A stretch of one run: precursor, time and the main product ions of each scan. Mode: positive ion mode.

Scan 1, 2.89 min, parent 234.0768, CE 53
strong (>30%): 62.9292 187.8828 210.8988
medium (5-30%): 169.8718 192.8875
weak (<5%): 151.8615 197.8783 211.9022

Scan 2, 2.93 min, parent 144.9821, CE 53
strong (>30%): 62.9292 121.9662 144.9822
medium (5-30%): 103.9557

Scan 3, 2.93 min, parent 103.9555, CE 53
strong (>30%): 62.9292
weak (<5%): 103.9560

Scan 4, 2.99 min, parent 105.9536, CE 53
strong (>30%): 64.9274
medium (5-30%): 88.0758
weak (<5%): 62.9292 70.0652 105.9542

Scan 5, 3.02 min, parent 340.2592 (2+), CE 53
strong (>30%): 100.1122 182.1539 210.1489 227.1752 276.7277 340.2592 343.3063
medium (5-30%): 55.0545 83.0856 209.1647 213.1779 277.2290 331.2543 452.3596

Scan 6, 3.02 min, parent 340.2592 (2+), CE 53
strong (>30%): 100.1122 182.1540 210.1489 227.1754 276.7278 340.2592 343.3064
medium (5-30%): 83.0856 111.0442 209.1649 213.1778 277.2296 331.2540 452.3591

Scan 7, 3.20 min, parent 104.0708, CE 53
strong (>30%): 62.9292

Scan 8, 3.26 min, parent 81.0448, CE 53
strong (>30%): 54.0340 79.0544 81.0449
medium (5-30%): 53.0023 53.9976

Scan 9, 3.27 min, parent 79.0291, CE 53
strong (>30%): 52.0184 63.9979
medium (5-30%): 50.1986 51.0106 52.3244 56.4453 61.0107 66.0339 70.2481 79.0291

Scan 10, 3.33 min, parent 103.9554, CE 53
strong (>30%): 62.9292

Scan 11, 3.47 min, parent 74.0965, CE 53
strong (>30%): 74.0965
weak (<5%): 57.0700

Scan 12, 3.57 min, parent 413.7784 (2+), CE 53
strong (>30%): 187.8829 189.8810 278.8136 367.7458 390.7620 413.7780
medium (5-30%): 62.9283 64.9265 85.0274 210.8987 212.8970 276.8154 299.8315 301.8296

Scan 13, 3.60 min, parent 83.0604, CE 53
strong (>30%): 55.0544 83.0605
medium (5-30%): 72.6327

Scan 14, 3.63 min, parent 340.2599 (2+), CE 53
strong (>30%): 83.0856 100.1122 182.1539 210.1490 227.1752 276.7277 340.2593 343.3064
medium (5-30%): 69.0700 209.1649 213.1779 277.2290 331.2536 452.3600

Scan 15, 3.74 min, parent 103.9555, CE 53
strong (>30%): 62.9292
weak (<5%): 103.9559

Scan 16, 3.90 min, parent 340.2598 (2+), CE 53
strong (>30%): 100.1122 182.1538 210.1489 213.1780 227.1751 276.7277 277.2293 340.2592 343.3062
medium (5-30%): 55.0544 83.0856 209.1651 331.2538 452.3595

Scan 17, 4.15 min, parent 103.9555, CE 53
strong (>30%): 62.9292
weak (<5%): 60.0809 103.9558

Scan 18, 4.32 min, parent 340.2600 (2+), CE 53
strong (>30%): 83.0856 100.1122 182.1539 210.1489 227.1753 276.7278 277.2296 340.2592 343.3065
medium (5-30%): 69.0700 209.1647 213.1779 331.2544 452.3600

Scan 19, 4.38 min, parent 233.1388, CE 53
strong (>30%): 62.9292 187.8829 210.8989
medium (5-30%): 169.8719 192.8876
weak (<5%): 101.0598 111.0443 129.0547 151.8613 197.8785

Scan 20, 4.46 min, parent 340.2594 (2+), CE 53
strong (>30%): 100.1122 209.1648 210.1490 227.1754 276.7278 340.2594 343.3064
medium (5-30%): 83.0856 182.1540 213.1779 277.2294 322.2487 331.2543 452.3596

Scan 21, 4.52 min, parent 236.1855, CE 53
strong (>30%): 62.9292 64.9274 189.8810 212.8970
medium (5-30%): 171.8701 194.8859
weak (<5%): 76.0393 91.0543 153.8596 187.8827 191.8791 210.8989 213.9003 214.8950

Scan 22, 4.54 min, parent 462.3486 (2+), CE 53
strong (>30%): 100.1122 182.1539 210.1489 343.3063 389.8116 453.3434 453.8452 462.3487 569.4754
medium (5-30%): 83.0857 209.1650 213.1780 227.1754 390.3137

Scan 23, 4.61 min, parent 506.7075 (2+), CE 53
strong (>30%): 104.1072 113.0597 189.8811 191.8791 212.8970 369.7440 460.6752 483.6913 506.7079
medium (5-30%): 187.8829 214.8951 235.9126 371.7412 392.7601

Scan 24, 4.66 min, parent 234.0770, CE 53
strong (>30%): 62.9292 187.8829 210.8988
medium (5-30%): 169.8719 192.8876
weak (<5%): 151.8613 197.8787 211.9023

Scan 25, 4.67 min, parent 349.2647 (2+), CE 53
strong (>30%): 57.0701 71.0856 83.0856 100.1123 210.1490 227.1756 239.2368 276.7278 313.2736 340.2595 343.3065
medium (5-30%): 95.0857 340.7609 349.2647

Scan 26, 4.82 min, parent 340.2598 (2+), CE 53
strong (>30%): 83.0856 100.1122 210.1490 227.1751 276.7276 340.2592 343.3065
medium (5-30%): 55.0544 182.1541 209.1647 213.1782 277.2289 331.2541 452.3590

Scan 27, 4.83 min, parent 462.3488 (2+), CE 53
strong (>30%): 100.1123 182.1540 210.1491 453.3431 453.8461 462.3491
medium (5-30%): 83.0855 209.1650 213.1775 227.1765 245.1857 343.3071 389.8115 569.4741

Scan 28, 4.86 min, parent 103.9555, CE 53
strong (>30%): 62.9292
weak (<5%): 95.0492 103.9554

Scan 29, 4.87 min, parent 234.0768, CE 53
strong (>30%): 62.9292 187.8829 210.8989
medium (5-30%): 169.8720 192.8876
weak (<5%): 151.8616 197.8786 211.9022

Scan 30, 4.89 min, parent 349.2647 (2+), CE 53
strong (>30%): 100.1123 210.1490 227.1751 276.7277 277.2293 313.2736 340.2594 340.7609 343.3065 349.2649 452.3596
medium (5-30%): 83.0856 182.1541 213.1779

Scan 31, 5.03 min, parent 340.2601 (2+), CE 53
strong (>30%): 100.1123 182.1541 210.1490 227.1752 276.7278 277.2296 340.2593 343.3065 452.3597
medium (5-30%): 83.0856 128.0708 209.1650 213.1783 331.2540

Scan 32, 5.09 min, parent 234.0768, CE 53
strong (>30%): 62.9292 187.8828 210.8987
medium (5-30%): 169.8719 192.8877
weak (<5%): 151.8615 197.8787 211.9020

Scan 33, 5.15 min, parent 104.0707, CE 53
strong (>30%): 62.9292
weak (<5%): 95.0493

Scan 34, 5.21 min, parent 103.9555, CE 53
strong (>30%): 62.9292
weak (<5%): 95.0494 103.9560

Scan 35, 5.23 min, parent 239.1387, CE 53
strong (>30%): 64.9274 191.8792 214.8951
medium (5-30%): 173.8681 196.8839 215.8984
weak (<5%): 123.9642 155.8577 201.8749

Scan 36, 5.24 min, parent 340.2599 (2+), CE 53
strong (>30%): 100.1122 182.1539 210.1489 213.1779 227.1752 276.7276 340.2593 343.3063
medium (5-30%): 83.0856 128.0706 209.1649 277.2293 331.2538 452.3595

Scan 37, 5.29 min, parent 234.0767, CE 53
strong (>30%): 62.9292 187.8829 210.8988
medium (5-30%): 169.8719 192.8876
weak (<5%): 151.8615 197.8784 211.9024

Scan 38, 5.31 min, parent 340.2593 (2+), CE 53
strong (>30%): 100.1122 182.1540 210.1489 227.1752 276.7277 277.2292 340.2594 343.3063
medium (5-30%): 83.0856 111.0442 209.1648 213.1780 331.2537 452.3594

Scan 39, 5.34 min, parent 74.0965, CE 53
strong (>30%): 74.0965
weak (<5%): 74.0602

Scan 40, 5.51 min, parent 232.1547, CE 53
strong (>30%): 62.9292 187.8829 210.8988
medium (5-30%): 85.0285 169.8717 192.8875 232.1540
weak (<5%): 60.0810 106.0865 121.9662 173.0810

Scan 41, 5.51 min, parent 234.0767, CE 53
strong (>30%): 62.9292 187.8828 210.8988
medium (5-30%): 169.8719 192.8875
weak (<5%): 151.8614 197.8785 211.9021

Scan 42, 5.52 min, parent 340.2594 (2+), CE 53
strong (>30%): 100.1123 210.1490 227.1754 276.7278 340.2595 343.3065
medium (5-30%): 55.0545 83.0857 182.1540 209.1650 213.1781 277.2293 331.2540 452.3593

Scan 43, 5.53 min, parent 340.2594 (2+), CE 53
strong (>30%): 100.1122 182.1540 210.1490 227.1753 276.7277 277.2292 340.2593 343.3062
medium (5-30%): 83.0856 111.0442 209.1648 213.1779 331.2540 452.3593

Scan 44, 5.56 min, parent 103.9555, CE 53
strong (>30%): 62.9292
weak (<5%): 95.0494 103.9555

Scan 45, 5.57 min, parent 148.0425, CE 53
strong (>30%): 64.9274 123.9645
medium (5-30%): 105.9538
weak (<5%): 82.9377 124.9682

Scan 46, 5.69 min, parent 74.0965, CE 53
strong (>30%): 74.0965
weak (<5%): 74.0601

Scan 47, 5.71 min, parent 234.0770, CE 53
strong (>30%): 62.9292 187.8829 210.8988
medium (5-30%): 169.8718 192.8876
weak (<5%): 151.8615 197.8788 211.9024

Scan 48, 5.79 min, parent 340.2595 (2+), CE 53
strong (>30%): 100.1123 182.1541 210.1490 227.1753 276.7278 277.2297 340.2594 343.3064
medium (5-30%): 55.0545 83.0857 209.1647 213.1780 331.2541 452.3595

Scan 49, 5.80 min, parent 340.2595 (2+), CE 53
strong (>30%): 100.1122 182.1539 210.1491 227.1754 276.7278 340.2594 343.3066
medium (5-30%): 83.0856 111.0443 209.1649 213.1780 277.2291 331.2541 452.3599

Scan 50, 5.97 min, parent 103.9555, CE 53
strong (>30%): 62.9292

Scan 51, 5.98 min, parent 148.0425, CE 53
strong (>30%): 64.9274 123.9644
medium (5-30%): 105.9538
weak (<5%): 124.9681

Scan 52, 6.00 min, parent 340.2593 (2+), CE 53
strong (>30%): 100.1122 182.1540 210.1490 227.1751 276.7277 340.2594 343.3064
medium (5-30%): 55.0545 83.0856 209.1648 213.1780 277.2296 331.2538 452.3594

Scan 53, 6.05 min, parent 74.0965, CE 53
strong (>30%): 74.0965
weak (<5%): 74.0601

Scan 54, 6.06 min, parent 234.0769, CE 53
strong (>30%): 62.9292 187.8829 210.8988
medium (5-30%): 169.8718 192.8875
weak (<5%): 85.0285 151.8613 197.8787 211.9020

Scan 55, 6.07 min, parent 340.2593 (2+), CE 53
strong (>30%): 100.1123 182.1541 210.1490 227.1753 276.7278 277.2293 340.2595 343.3068
medium (5-30%): 83.0856 111.0441 209.1649 213.1781 331.2540 452.3592

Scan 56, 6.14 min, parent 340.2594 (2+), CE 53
strong (>30%): 100.1122 182.1539 210.1489 276.7277 277.2292 340.2594 343.3068
medium (5-30%): 55.0544 83.0856 209.1649 213.1781 227.1753 331.2536 452.3593

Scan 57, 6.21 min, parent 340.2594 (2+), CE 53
strong (>30%): 100.1122 182.1541 210.1490 227.1752 276.7277 340.2593 343.3064
medium (5-30%): 55.0545 83.0856 209.1651 213.1780 277.2290 331.2538 452.3597

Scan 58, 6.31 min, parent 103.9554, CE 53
strong (>30%): 62.9292
weak (<5%): 103.9559

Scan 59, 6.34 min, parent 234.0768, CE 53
strong (>30%): 62.9292 187.8829 210.8988
medium (5-30%): 169.8719 192.8875
weak (<5%): 85.0285 151.8614 197.8783 211.9022

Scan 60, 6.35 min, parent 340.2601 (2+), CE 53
strong (>30%): 100.1123 210.1489 227.1752 276.7278 277.2293 340.2594 343.3066
medium (5-30%): 83.0856 111.0442 182.1539 209.1648 213.1780 331.2543 452.3596

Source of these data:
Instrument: Thermo Q Exactive Orbitrap
Run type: pooled QC
Method: MS/MS positive mode
Sample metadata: material: Cultured cells; chromatography: HILIC; SeQuant ZIC-pHILIC (150 x 4.2 mm, 5 um)
Dataset: Chemoresistant Cancer Cell Lines are Characterized by Migratory, Amino Acid Metabolism, Protein Catabolism and IFN1 Signalling Perturbations
Accession: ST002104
